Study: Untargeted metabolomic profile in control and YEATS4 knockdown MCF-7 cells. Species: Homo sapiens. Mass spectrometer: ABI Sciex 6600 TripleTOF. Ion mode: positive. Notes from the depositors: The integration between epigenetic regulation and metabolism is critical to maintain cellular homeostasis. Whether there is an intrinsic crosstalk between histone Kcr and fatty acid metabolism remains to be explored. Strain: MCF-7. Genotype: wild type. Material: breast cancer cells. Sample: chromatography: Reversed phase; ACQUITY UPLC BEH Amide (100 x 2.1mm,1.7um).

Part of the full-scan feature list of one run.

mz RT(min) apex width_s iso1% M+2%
110.074 4.64 2.5e3 7 - -
583.329 4.64 2.4e3 3 - -
287.125 4.64 2.2e3 4 - -
109.067 4.64 2.1e3 3 - -
561.346 4.64 1.8e3 3 - -
381.120 4.64 1.7e3 3 - -
117.060 4.64 1.6e3 3 - -
268.137 4.65 1.4e4 3 - -
209.026 4.65 1.2e4 4 - -
342.077 4.65 8.1e3 2 - -
284.110 4.65 5.7e3 4 - -
175.124 4.65 5.1e3 9 8 -
246.154 4.65 3.4e3 4 - -
224.992 4.65 2.9e3 3 - -
530.166 4.65 2.6e3 2 - -
359.139 4.65 2.0e3 7 - -
338.124 4.65 1.7e3 7 - -
363.102 4.65 1.6e3 7 - -
390.095 4.65 1.4e3 2 - -
216.062 4.66 1.2e4 9 - -
273.122 4.66 9.5e3 5 - -
168.002 4.66 5.2e3 4 - -
299.103 4.66 4.7e3 4 - -
293.022 4.66 4.1e3 3 - -
212.047 4.66 4.1e3 3 22 -
366.177 4.66 2.7e3 3 - -
436.103 4.66 2.4e3 2 - -
466.169 4.66 2.3e3 3 - -
628.299 4.66 1.6e3 3 - -
298.056 4.66 1.5e3 5 - -
344.195 4.66 1.5e3 3 - -
399.159 4.66 1.5e3 6 - -
401.255 4.68 1.1e4 5 - -
423.237 4.68 2.5e3 4 - -
173.097 4.68 2.3e3 2 - -
645.310 4.68 1.9e3 4 34 -
102.935 4.68 1.3e3 6 - -
246.037 4.68 1.3e3 4 - -
303.098 4.69 1.3e4 3 - -
276.191 4.69 1.1e4 3 - -
367.095 4.69 5.5e3 3 - -
106.052 4.69 4.2e3 3 - -
201.094 4.69 3.9e3 3 - -
197.066 4.69 3.8e3 12 - -
250.089 4.69 3.5e3 2 - -
311.034 4.69 2.0e3 3 - -
539.303 4.69 1.9e3 4 - -
337.120 4.70 3.5e3 11 - -
166.091 4.71 1.4e4 5 - -
245.158 4.71 6.9e3 2 - -
180.107 4.71 4.9e3 4 - -
287.139 4.71 3.4e3 6 - -
121.088 4.71 3.0e3 6 - -
220.035 4.71 2.6e3 7 - -
314.034 4.71 2.5e3 10 - -
491.773 4.71 2.0e3 3 - -
357.226 4.71 2.0e3 4 - -
256.973 4.73 7.1e3 7 - -
124.028 4.74 5.6e3 9 - -
311.145 4.74 2.3e3 4 - -
214.961 4.74 1.9e3 6 - -
610.207 4.75 1.7e3 12 - -
226.114 4.76 7.6e3 3 - -
444.285 4.76 6.7e3 3 37 -
167.037 4.76 5.2e3 3 - -
371.332 4.76 3.4e3 5 28 -
60.082 4.76 2.9e3 4 - -
359.104 4.76 2.2e3 3 - -
537.185 4.76 1.8e3 6 - -
286.120 4.76 1.4e3 3 - -
238.045 4.77 3.1e3 9 - -
303.177 4.77 2.4e3 2 - -
351.136 4.77 1.6e3 4 - -
252.061 4.77 1.6e3 9 - -
203.511 4.78 1.1e4 4 - -
208.175 4.78 2.6e3 6 - -
611.212 4.78 1.6e3 4 - -
265.122 4.78 1.6e3 6 - -
102.935 4.78 1.6e3 45 - -
141.069 4.79 1.2e4 4 - -
347.209 4.79 2.4e3 4 - -
354.254 4.79 1.8e3 8 - -
215.145 4.80 4.1e3 2 - -
231.106 4.80 2.8e3 4 - -
247.088 4.80 2.1e3 3 - -
131.085 4.81 1.1e4 2 - -
130.089 4.81 4.4e3 2 - -
246.153 4.81 1.8e3 2 - -
148.050 4.81 1.6e3 4 - -
84.083 4.81 1.4e3 4 - -
122.074 4.82 3.3e3 8 - -
373.222 4.82 2.7e3 4 - -
83.012 4.82 2.4e3 58 - -
303.079 4.82 2.3e3 6 - -
152.059 4.82 1.9e3 6 - -
322.201 4.82 1.5e3 4 - -
271.107 4.83 5.1e3 7 - -
335.104 4.83 3.1e3 7 - -
285.122 4.83 2.0e3 6 - -
406.141 4.85 1.1e4 3 17 -
326.625 4.85 5.6e3 3 - -
499.227 4.85 5.3e3 3 34 -
537.177 4.85 5.2e3 3 34 15
291.074 4.85 4.4e3 3 21 -
198.068 4.85 4.2e3 6 21 -
450.171 4.85 3.3e3 4 17 -
261.102 4.85 3.2e3 3 - -
269.594 4.85 3.0e3 3 - -
154.022 4.85 2.5e3 3 - -
253.113 4.85 2.5e3 4 - -
236.029 4.85 2.4e3 7 - -
403.133 4.85 2.2e3 2 - -
318.637 4.85 2.2e3 3 - -
521.205 4.85 2.2e3 3 - -
634.392 4.85 2.2e3 4 34 -
313.136 4.85 2.0e3 3 18 -
69.858 4.85 1.6e3 7 - -
472.154 4.85 1.6e3 4 - -
418.147 4.85 1.3e3 5 - -
123.058 4.86 9.5e3 3 - -
329.115 4.86 4.4e3 3 18 -
390.163 4.86 4.4e3 3 31 19
559.159 4.86 4.0e3 3 30 11
138.056 4.86 3.4e3 4 - -
386.174 4.86 2.7e3 4 - -
428.122 4.86 2.5e3 3 - -
81.047 4.86 2.1e3 4 - -
652.245 4.86 1.9e3 3 33 -
414.125 4.86 1.7e3 3 - -
337.614 4.86 1.5e3 3 - -
543.183 4.86 1.4e3 3 - -
273.085 4.86 1.3e3 3 - -
401.268 4.87 2.5e3 4 - -
195.051 4.87 2.1e3 5 - -
98.062 4.87 1.8e3 7 - -
342.109 4.88 3.7e3 3 - -
115.725 4.88 3.0e3 8 - -
457.179 4.88 1.3e3 4 - -
174.129 4.89 1.0e4 4 - -
172.066 4.89 9.2e3 3 - -
304.162 4.89 7.5e3 3 - -
84.046 4.89 4.0e3 3 - -
171.082 4.89 2.4e3 3 - -
200.053 4.89 1.5e3 5 - -
129.070 4.89 1.4e3 3 - -
121.108 4.90 1.6e3 10 - -
255.155 4.90 1.3e3 4 - -
157.102 4.91 1.2e4 4 - -
123.047 4.91 4.5e3 5 - -
215.146 4.91 3.4e3 5 - -
276.137 4.91 1.4e3 3 - -
137.083 4.91 1.3e3 10 - -
300.132 4.92 1.1e4 3 - -
366.066 4.92 4.0e3 6 - -
175.124 4.92 3.4e3 8 13 -
156.081 4.92 2.1e3 5 - -
338.089 4.93 4.5e3 3 - -
110.074 4.93 2.8e3 4 - -
293.074 4.93 2.3e3 2 - -
348.184 4.93 2.0e3 3 - -
404.229 4.93 1.4e3 3 32 -
102.094 4.94 6.3e3 13 - -
213.130 4.94 4.8e3 3 - -
375.113 4.94 1.4e3 6 - -
184.079 4.95 2.9e3 6 - -
236.896 4.97 1.4e3 3 - -
152.074 4.97 1.4e3 4 - -
227.147 4.98 3.0e3 3 - -
160.907 5.00 4.4e3 18 - -
614.684 5.02 3.3e3 4 45 -
776.649 5.02 2.9e3 4 - -
745.655 5.02 1.7e3 7 - -
696.666 5.02 1.4e3 4 - -
286.116 5.03 5.7e3 4 - -
294.941 5.03 4.5e3 11 - -
350.910 5.03 3.1e3 13 - -
278.840 5.03 3.1e3 9 - -
550.699 5.03 3.1e3 8 - -
432.858 5.03 2.4e3 4 - -
914.587 5.03 1.8e3 5 - -
533.704 5.03 1.5e3 8 - -
595.705 5.03 1.5e3 10 - -
808.674 5.04 5.1e3 6 37 -
258.002 5.04 4.6e3 6 - -
864.363 5.04 3.9e3 4 - -
468.750 5.04 2.4e3 8 - -
613.698 5.04 1.9e3 6 - -
278.961 5.04 1.8e3 9 - -
680.681 5.04 1.7e3 7 - -
534.696 5.04 1.6e3 7 - -
515.720 5.04 1.4e3 9 - -
565.702 5.04 1.3e3 8 - -
194.004 5.05 1.2e4 5 - -
668.771 5.05 7.4e3 5 - -
610.730 5.05 7.1e3 5 - -
179.988 5.05 5.6e3 3 - -
512.743 5.05 5.6e3 7 - -
710.691 5.05 4.9e3 5 - -
772.701 5.05 4.3e3 5 - -
289.970 5.05 4.2e3 4 - -
